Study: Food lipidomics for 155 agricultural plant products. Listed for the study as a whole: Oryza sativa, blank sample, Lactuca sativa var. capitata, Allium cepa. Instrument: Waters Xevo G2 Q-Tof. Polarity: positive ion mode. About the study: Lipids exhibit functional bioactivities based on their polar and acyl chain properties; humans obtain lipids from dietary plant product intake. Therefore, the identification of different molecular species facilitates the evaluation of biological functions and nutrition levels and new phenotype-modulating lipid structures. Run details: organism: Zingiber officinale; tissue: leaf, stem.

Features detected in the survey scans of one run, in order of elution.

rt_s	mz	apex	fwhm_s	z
199	601.4274	7.8e2	2	-
199	794.5492	4.1e2	7	-
199	810.5646	1.0e3	2	-
199	583.4141	6.8e2	4	-
199	389.1341	5.2e2	2	-
199	779.5405	4.3e2	8	-
199	199.1679	3.6e2	6	-
199	450.3565	3.5e2	6	-
199	170.1281	7.7e2	3	-
199	188.9581	6.3e2	50	-
200	321.3158	1.1e3	8	-
200	810.5863	7.4e2	6	-
200	816.5921	5.9e2	10	-
200	525.4462	5.5e2	6	-
201	800.5541	3.4e2	6	-
201	730.4958	3.4e2	5	-
202	430.7992	8.5e2	11	-
202	149.9360	6.7e2	11	-
202	431.3108	6.5e2	6	-
202	688.4833	4.8e2	10	-
202	425.3776	3.4e2	4	-
204	756.5488	5.1e2	7	-
204	404.7701	4.7e2	6	-
204	842.5550	4.3e2	11	-
204	820.5181	3.7e2	7	-
205	808.5275	8.0e2	11	-
205	845.4972	5.1e2	12	-
205	170.1314	4.8e2	45	-
205	147.0813	3.7e2	8	-
207	147.9326	8.8e2	52	-
208	429.3171	1.5e3	6	-
208	135.1173	8.3e2	10	-
208	785.5648	4.6e2	12	-
208	203.1786	4.3e2	16	-
209	337.2675	1.3e3	11	-
209	722.5063	1.2e3	9	1
209	306.2806	1.2e3	6	-
209	413.7977	6.0e2	10	-
209	279.1580	3.1e2	9	-
211	757.5310	1.6e3	5	-
211	792.5582	9.9e2	12	-
211	799.5719	8.5e2	19	-
211	550.4177	7.0e2	10	-
211	598.4840	6.6e2	12	-
211	777.5109	5.1e2	11	-
211	753.5315	4.4e2	10	1
213	830.5478	1.2e3	8	1
213	537.3893	1.2e3	8	-
213	190.9599	7.5e2	8	-
215	818.5604	6.2e2	13	-
216	782.5581	7.8e2	7	-
216	936.5969	7.3e2	5	-
216	811.5233	6.4e2	3	1
216	823.5728	4.1e2	5	-
216	427.3721	4.0e2	12	-
217	663.4774	1.0e3	5	-
217	722.5406	5.7e2	10	-
217	647.4723	5.6e2	3	-
217	415.3563	1.5e3	4	-
217	936.5576	1.2e3	3	-
217	719.5367	8.8e2	4	-
217	800.5278	6.1e2	9	-
218	513.3900	1.4e3	5	-
218	599.4749	7.9e2	9	-
218	933.6434	3.7e2	4	-
218	690.4967	3.2e2	5	-
219	790.5510	9.8e2	9	1
219	149.9311	8.2e2	21	-
219	171.1464	5.0e2	9	-
219	716.5261	9.3e2	11	-
219	445.3588	7.3e2	8	-
219	831.5685	5.0e2	6	-
219	793.5418	3.9e2	5	-
220	710.4812	1.5e3	10	-
220	790.5396	1.3e3	9	-
220	798.5714	1.3e3	8	-
220	848.5700	8.7e2	7	1
223	585.4289	1.4e3	11	-
223	617.4969	1.2e3	8	-
223	805.5516	9.7e2	14	-
223	170.1283	4.4e2	14	-
225	864.5724	1.2e3	11	-
227	807.5873	1.2e3	15	-
227	759.5257	7.8e2	10	-
229	686.4792	5.3e2	13	-
231	689.4940	1.4e3	7	-
231	1477.0193	4.9e2	19	-
233	774.5673	1.2e3	26	-
233	425.8014	9.2e2	15	2
236	850.5846	1.4e3	9	-
238	1494.0477	1.4e3	17	-
238	1529.0658	1.2e3	7	1
238	1467.0579	6.6e2	15	-
240	1479.0709	6.5e2	20	-
240	822.6084	3.3e2	10	-
242	603.5326	1.6e3	6	-
242	1490.0516	1.3e3	11	-
244	578.5053	4.6e2	28	-
246	713.4976	1.2e3	28	-
246	888.6189	1.0e3	17	-
249	1529.1320	1.5e3	13	-
249	1455.0752	1.0e3	7	-
249	1453.0389	7.3e2	23	-
249	850.5971	5.9e2	21	-
249	1430.0162	5.2e2	23	-
249	826.6042	4.2e2	28	-
251	184.0730	1.6e3	13	-
251	870.6059	1.4e3	12	-
251	1473.0647	9.8e2	13	-
251	335.2603	7.5e2	13	-
251	754.5340	3.5e2	13	-
253	920.5616	8.7e2	13	-
253	1414.0030	6.7e2	8	-
255	759.7279	1.0e3	8	-
255	601.5064	8.5e2	11	-
257	1447.0872	1.2e3	11	-
257	1459.0784	1.1e3	17	-
257	698.4777	9.7e2	19	-
257	1457.0529	8.7e2	19	-
257	785.4351	8.3e2	9	-
257	1431.0414	7.6e2	13	-
257	704.5351	7.2e2	17	-
257	1484.0662	4.0e2	9	-
259	844.5859	1.3e3	13	-
259	1455.0183	1.2e3	19	-
259	339.2887	1.2e3	15	-
259	710.4742	4.5e2	21	-
259	747.6010	4.3e2	28	-
261	689.4986	1.1e3	15	-
261	737.5945	8.7e2	11	-
261	778.5188	7.4e2	15	-
261	695.4587	6.8e2	11	-
261	671.4574	5.1e2	17	-
261	1499.1345	3.4e2	11	-
264	903.5579	1.2e3	11	-
264	713.4715	5.3e2	11	-
264	689.4827	4.9e2	17	-
264	699.5020	4.2e2	21	-
266	968.6385	1.3e3	9	-
266	1490.1461	3.4e2	13	-
268	569.4359	1.4e3	17	1
268	965.5722	8.1e2	14	-
268	568.4279	5.9e2	15	-
270	467.4490	1.5e3	13	-
270	600.5143	4.8e2	13	-
272	149.9330	7.1e2	38	-
274	761.4690	7.9e2	12	-
274	594.5057	7.1e2	20	-
274	671.4721	3.3e2	22	-
276	597.4897	7.6e2	13	1
276	1488.1096	6.1e2	23	-
276	1547.1749	5.0e2	9	-
278	445.3691	1.2e3	9	-
278	430.3693	8.4e2	12	-
278	1573.2129	5.6e2	5	-
278	1544.1931	4.3e2	17	-
279	764.6024	1.0e3	32	-
279	905.5649	6.6e2	21	-
279	839.6626	3.3e2	17	-
281	765.6214	6.7e2	7	-
281	778.5304	4.4e2	13	-
281	887.5764	4.3e2	8	-
281	786.7625	3.8e2	10	-
283	779.5503	5.2e2	19	-
284	910.5354	6.3e2	4	-
284	717.4976	5.9e2	6	-
284	689.4930	4.7e2	13	-
284	693.5087	4.5e2	29	-
286	391.2799	7.4e2	10	-
286	190.9568	7.1e2	21	-
286	170.1304	6.0e2	29	-
286	171.1476	4.1e2	19	-
286	139.1253	3.1e2	9	-
287	313.2771	1.7e3	9	-
287	766.6316	1.2e3	10	-
287	621.5445	1.0e3	5	-
287	673.4871	1.0e3	32	-
287	678.5787	8.4e2	11	-
287	697.4979	7.4e2	13	-
287	149.0211	6.9e2	30	-
287	190.9621	6.3e2	16	-
287	427.3753	4.9e2	21	-
287	169.1325	4.4e2	22	-
289	805.5849	1.1e3	7	1
289	601.5227	7.4e2	9	-
289	717.5385	6.5e2	14	1
289	167.0327	4.1e2	12	-
289	574.4690	3.2e2	10	-
291	991.7316	1.5e3	10	-
291	838.6376	1.4e3	9	-
291	495.4797	1.0e3	11	-
291	596.5291	9.8e2	6	-
291	992.7195	8.4e2	10	-
293	747.5884	7.0e2	14	-
293	747.6264	5.3e2	14	-
293	713.4889	3.2e2	15	-
294	810.5880	4.2e2	11	-
296	584.5261	1.4e3	6	-
296	451.3528	1.3e3	6	-
296	725.6097	9.5e2	6	-
296	1012.7178	5.5e2	6	-
296	857.6042	4.4e2	8	-
296	661.5517	4.4e2	10	-
297	512.5089	1.1e3	7	1
297	477.4669	5.8e2	10	-
297	183.1473	5.7e2	20	-
297	904.5960	5.3e2	4	-
299	618.5862	1.5e3	4	-
299	856.6947	1.3e3	6	-
299	149.0243	5.6e2	19	-
299	718.5332	4.9e2	6	1
299	689.4995	4.0e2	10	-
300	391.2853	1.0e3	16	-
303	888.5810	7.7e2	10	-
303	697.4889	6.5e2	15	-
303	551.4219	6.1e2	16	-
305	802.6526	1.6e3	11	-
305	632.4678	9.6e2	7	-
305	903.5656	7.8e2	15	-
305	170.1250	4.8e2	17	-
305	640.5875	3.5e2	10	-
307	803.6447	1.6e3	4	-
307	925.5433	1.1e3	13	1
307	817.6292	3.5e2	15	-
307	689.4910	3.2e2	16	-
309	149.9320	8.0e2	18	-
309	601.5399	7.1e2	14	-
309	674.4847	4.8e2	11	-
309	673.5002	3.5e2	15	-
310	569.4431	4.7e2	17	-
310	111.0914	3.7e2	17	-
311	805.6384	9.4e2	7	-
311	147.9314	6.6e2	48	-
311	872.6362	6.0e2	7	-
313	794.6508	9.2e2	8	-
313	953.5952	8.0e2	11	-
313	571.4522	9.2e2	7	-
315	896.4137	9.6e2	5	-
315	1000.7388	7.8e2	8	1
315	915.5194	6.6e2	11	-
316	895.7097	1.0e3	7	-
316	615.2430	7.3e2	8	-
316	637.5774	4.1e2	7	-
316	1594.0575	4.1e2	8	-
318	983.7269	5.0e2	9	-
318	1563.9983	3.5e2	8	-
319	951.5914	1.6e3	13	-
319	551.5013	1.5e3	9	-
319	1566.0151	7.3e2	10	1
319	860.6195	7.2e2	7	-
319	569.5157	4.8e2	8	-
320	952.5965	1.6e3	10	-
320	870.6137	1.3e3	11	-
320	866.6649	1.2e3	11	-
321	149.0232	6.4e2	19	-
321	171.1469	4.7e2	16	-
322	662.5660	1.1e3	12	-
322	884.6357	1.1e3	11	1
322	885.5425	9.1e2	6	-
322	147.9331	7.2e2	44	-
322	688.4781	6.0e2	16	-
322	774.5881	5.1e2	8	-
322	429.3746	4.8e2	7	-
324	756.5475	1.1e3	14	1
324	737.6400	3.8e2	10	-
325	509.5306	1.5e3	12	-
325	783.5621	1.4e3	11	-
325	653.5836	8.1e2	13	-
325	543.4866	5.4e2	16	-
325	844.5993	5.0e2	13	-
325	689.4983	3.2e2	14	-
325	207.1629	3.1e2	8	-
327	976.7344	1.3e3	8	-
329	1019.7805	1.5e3	7	1
329	874.5143	1.2e3	9	-
329	853.6902	8.8e2	10	-
329	812.6978	8.1e2	12	-
329	217.1098	5.5e2	10	-
329	884.6986	5.3e2	7	-
329	790.6296	5.1e2	21	-
329	427.3739	4.8e2	10	-
329	718.5321	4.6e2	8	-
329	954.5755	4.2e2	15	-
329	171.1533	4.2e2	16	-
329	980.6908	3.5e2	18	-
332	812.6049	1.4e3	9	-
332	1044.7494	1.4e3	8	1
332	1015.7504	8.6e2	11	1
332	903.5575	6.6e2	15	-
332	953.5690	3.8e2	9	-
333	603.5342	1.5e3	10	1
333	341.3065	1.4e3	5	-
333	680.6117	1.3e3	7	-
333	337.2744	1.0e3	5	-
333	643.5309	8.2e2	5	-
333	679.5928	7.2e2	6	-
333	599.5003	6.0e2	19	-
333	803.6359	4.8e2	6	-
333	860.6385	4.4e2	12	-
333	199.1708	3.5e2	15	-
333	991.6178	3.1e2	6	-
334	816.6386	1.4e3	11	-
334	621.5484	6.8e2	9	-
334	781.5411	6.1e2	14	-
334	853.6726	6.0e2	5	-
334	652.5907	5.2e2	3	-
334	908.5166	4.4e2	6	-
334	998.7139	3.5e2	16	-
335	1032.7265	1.2e3	7	-
335	666.6154	6.2e2	8	-
336	715.4969	9.6e2	12	-
336	830.6440	6.1e2	3	-
336	169.1338	5.8e2	20	-
336	155.1190	5.1e2	10	-
336	1535.1508	5.1e2	5	-
336	982.7299	3.2e2	13	-
336	551.4251	1.1e3	11	-
336	665.5971	1.0e3	4	-
336	1533.1554	6.6e2	6	-
336	870.6453	3.9e2	2	-
337	1021.7341	4.5e2	10	-
337	828.6979	9.0e2	3	-
337	698.6755	8.9e2	5	-
337	391.2852	8.3e2	13	-
337	780.5452	8.3e2	5	-
337	147.9269	7.3e2	3	-
337	1021.7533	7.2e2	5	-
337	858.6199	6.2e2	7	-
337	757.5661	6.0e2	6	-
337	688.5012	4.8e2	3	-
337	128.1079	4.1e2	9	-
338	170.1292	6.6e2	21	-
338	875.6580	6.4e2	20	-
338	790.6424	5.8e2	4	-
338	829.6860	5.4e2	5	-
338	719.5447	5.3e2	5	-
338	781.5709	4.6e2	4	-
338	651.6392	3.8e2	4	-
338	785.5667	3.7e2	8	-
338	907.5097	3.7e2	11	-
339	661.5744	1.2e3	4	-
339	860.6262	6.5e2	6	-
339	718.5177	3.4e2	6	-
339	139.1233	3.4e2	10	-
340	397.3857	1.1e3	5	-
340	596.5994	7.8e2	7	-
340	716.5017	7.0e2	5	-
340	535.4190	5.4e2	8	-
340	861.6427	5.0e2	4	-
340	888.6479	1.2e3	12	-
340	1002.7549	1.2e3	8	1
340	816.7275	1.2e3	5	-
340	575.5033	9.8e2	44	1
340	712.4854	7.4e2	21	-
340	761.5861	7.4e2	12	-
340	741.6966	7.2e2	5	-
340	817.7425	7.1e2	5	-
340	862.6778	4.8e2	6	-
340	666.6294	4.3e2	6	-
340	945.5473	4.1e2	6	-
340	627.5799	3.7e2	6	-
342	704.6084	1.1e3	4	1
342	577.5194	9.1e2	5	-
342	888.6773	5.7e2	6	-
342	1045.7733	5.6e2	7	-
342	642.5825	3.1e2	5	-
342	715.5132	1.3e3	12	-
342	916.5502	1.1e3	6	-
342	188.9587	9.2e2	75	-
342	917.5654	5.7e2	6	-
342	1091.7915	4.6e2	3	-
342	535.4356	4.5e2	10	-
342	875.6238	4.3e2	8	-
342	899.6544	3.5e2	15	-
343	995.7722	1.4e3	6	-
343	805.6696	8.0e2	6	-
343	759.5413	6.7e2	9	-
343	1036.7968	4.2e2	5	-
343	398.3858	3.2e2	11	-
344	894.7046	1.6e3	8	-
344	804.6814	1.1e3	3	-
344	931.7891	8.5e2	6	-
344	818.6618	8.4e2	9	-
344	551.5399	6.8e2	6	-
344	716.5284	5.9e2	5	1
344	536.4292	5.4e2	12	-
344	1073.7851	4.6e2	10	-
344	910.6732	3.4e2	6	-
345	780.5532	9.5e2	9	-
345	1004.7715	6.9e2	11	1
345	896.7119	5.9e2	5	-
345	392.2881	5.0e2	8	-
345	916.5847	4.1e2	4	-
347	817.6435	1.7e3	9	-
347	1051.7591	1.6e3	11	-
347	756.5532	1.5e3	14	1
347	783.5705	1.4e3	22	-
347	873.5761	1.4e3	12	-
347	747.6791	9.5e2	11	-
347	748.6846	8.1e2	9	-
